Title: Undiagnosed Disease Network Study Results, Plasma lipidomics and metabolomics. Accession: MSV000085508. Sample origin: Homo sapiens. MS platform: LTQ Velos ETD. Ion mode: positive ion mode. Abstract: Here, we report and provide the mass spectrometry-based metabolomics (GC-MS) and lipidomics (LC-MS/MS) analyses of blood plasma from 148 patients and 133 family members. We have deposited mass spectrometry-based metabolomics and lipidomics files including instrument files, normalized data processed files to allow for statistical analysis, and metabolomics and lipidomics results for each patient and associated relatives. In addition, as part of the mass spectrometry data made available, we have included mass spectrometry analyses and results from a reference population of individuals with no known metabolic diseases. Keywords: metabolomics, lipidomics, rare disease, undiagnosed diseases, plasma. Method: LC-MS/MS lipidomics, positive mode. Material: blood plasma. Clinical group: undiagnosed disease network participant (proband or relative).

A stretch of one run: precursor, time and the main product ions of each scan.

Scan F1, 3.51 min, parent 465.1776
m/e: 447.296,433.186,409.134,387.234,331.245
Relative: 62,1000,339,639,45

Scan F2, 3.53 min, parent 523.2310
m/e: 505.294,504.588,487.174,465.105,463.196,461.236,445.222,435.301,425.164,403.327,393.203,365.132,335.105,265.099
Relative: 575,437,105,1000,312,95,79,106,101,89,122,78,97,94

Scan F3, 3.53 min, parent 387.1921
m/e: 387.193,331.129,275.067,231.077,175.015,105.069
Relative: 115,1000,88,75,115,147

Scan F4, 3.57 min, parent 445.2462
m/e: 445.244,427.317,409.290,316.187,313.161,303.074,271.205,253.194,197.079,195.099,183.062,181.083,165.092,157.101
Relative: 234,75,37,38,88,32,1000,309,34,52,41,81,34,45

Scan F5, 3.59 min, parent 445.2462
m/e: 429.071,428.276,427.254,410.291,409.236,401.292,399.228,387.129,385.129,371.295,357.125,313.150,271.149,253.084
Relative: 247,729,1000,109,139,66,233,88,191,67,92,85,932,95

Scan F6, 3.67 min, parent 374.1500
m/e: 374.155,177.085,176.081,148.050
Relative: 1000,107,507,25

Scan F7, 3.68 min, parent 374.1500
m/e: 357.127,356.179,297.295,177.004,176.040,147.997
Relative: 190,37,50,245,1000,86

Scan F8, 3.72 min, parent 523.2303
m/e: 506.148,505.353,487.361,479.109,465.258,463.196,461.288,447.376,435.290,403.266,365.279,353.052,337.128,323.150
Relative: 117,403,111,113,1000,389,85,68,132,71,65,65,98,66

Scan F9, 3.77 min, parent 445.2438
m/e: 427.310,427.284,271.205,253.194,159.117
Relative: 36,41,1000,291,33

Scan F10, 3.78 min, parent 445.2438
m/e: 429.185,428.244,427.288,426.131,409.365,399.294,385.182,357.245,285.150,271.203,253.174
Relative: 59,124,413,32,121,233,44,33,32,1000,67

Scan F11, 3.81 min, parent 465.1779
m/e: 447.315,433.213,409.160,387.245,377.163,331.199
Relative: 46,1000,379,660,31,53

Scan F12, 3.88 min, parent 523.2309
m/e: 510.167,465.173,433.151,423.768,387.195,291.767,259.046,213.041,176.135,137.896
Relative: 479,1000,870,468,817,430,535,430,473,463

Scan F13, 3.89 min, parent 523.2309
m/e: 505.380,487.385,479.281,477.358,465.243,463.221,447.343,435.276,425.267,403.381,395.137,379.296,351.194,277.156
Relative: 610,107,124,82,1000,320,72,92,98,82,62,69,67,58

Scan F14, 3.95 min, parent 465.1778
m/e: 433.219,409.186,387.268,377.152,331.166
Relative: 1000,368,621,30,41

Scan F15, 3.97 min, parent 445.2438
m/e: 436.951,429.239,428.413,427.367,410.313,409.304,403.391,399.465,391.373,387.026,385.257,357.264,313.288,271.196
Relative: 66,265,1000,962,93,165,60,81,56,95,135,56,91,135

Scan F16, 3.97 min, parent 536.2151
m/e: 536.215,467.157,449.149,411.095,387.192,369.181,331.129,299.061,281.051,184.073,181.026,150.031,149.044
Relative: 681,89,50,117,589,1000,815,65,63,54,47,61,36

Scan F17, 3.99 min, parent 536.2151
m/e: 519.148,518.077,503.082,501.150,480.145,387.164,369.151,331.102
Relative: 132,514,32,45,30,1000,347,66

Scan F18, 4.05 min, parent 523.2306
m/e: 506.349,505.308,479.276,465.196,464.249,463.316,435.291,425.163,335.299
Relative: 33,246,32,1000,40,113,36,46,45

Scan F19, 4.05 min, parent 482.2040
m/e: 463.870,403.817,295.923,210.204,164.106,123.080,111.081,95.085
Relative: 564,633,558,606,753,689,692,1000

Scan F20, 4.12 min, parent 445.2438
m/e: 429.238,428.373,427.455,426.773,409.230,401.255,399.350,391.212,385.296,384.451,383.466,341.236,313.286,271.155
Relative: 495,555,1000,187,269,120,190,120,227,141,149,131,281,125

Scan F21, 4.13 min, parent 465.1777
m/e: 433.131,409.099,387.155,331.114
Relative: 1000,352,624,46

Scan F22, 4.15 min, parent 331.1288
m/e: 314.128,313.132,295.040,275.034,271.206,231.010,226.960,180.986,174.946,101.003,83.015
Relative: 53,180,30,1000,30,402,116,74,613,36,80

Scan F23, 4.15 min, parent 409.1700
m/e: 409.174,391.106,377.090,331.130,321.028,313.119,275.068,175.015,117.010
Relative: 1000,8,165,177,8,30,6,6,10

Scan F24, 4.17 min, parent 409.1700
m/e: 391.226,377.070,331.109
Relative: 109,1000,623

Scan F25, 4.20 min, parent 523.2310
m/e: 505.482,504.567,488.363,487.403,485.248,477.423,465.203,463.286,435.353,425.211,391.158,337.227
Relative: 256,170,41,39,34,38,1000,164,39,45,35,46

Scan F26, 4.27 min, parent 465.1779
m/e: 433.121,409.112,408.495,387.149,377.074,331.091
Relative: 1000,451,31,640,31,47

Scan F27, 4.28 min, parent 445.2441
m/e: 436.815,429.195,428.278,427.255,409.217,407.003,387.212,385.272,368.318,340.401,329.391,313.308,297.252,269.169
Relative: 113,269,274,1000,185,114,150,214,114,110,97,141,107,96

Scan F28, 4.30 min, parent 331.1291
m/e: 313.156,275.062,271.085,231.048,227.038,181.000,174.968,101.000,83.114
Relative: 86,1000,35,347,82,61,554,40,74

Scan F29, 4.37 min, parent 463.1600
m/e: 463.163,407.101,351.038,275.007
Relative: 327,1000,207,155

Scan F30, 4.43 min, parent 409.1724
m/e: 391.265,390.347,377.146,373.245,363.305,353.134,352.156,351.160,349.248,345.376,331.164,321.333,279.149,245.235
Relative: 740,131,1000,109,79,101,91,118,230,47,619,51,46,52
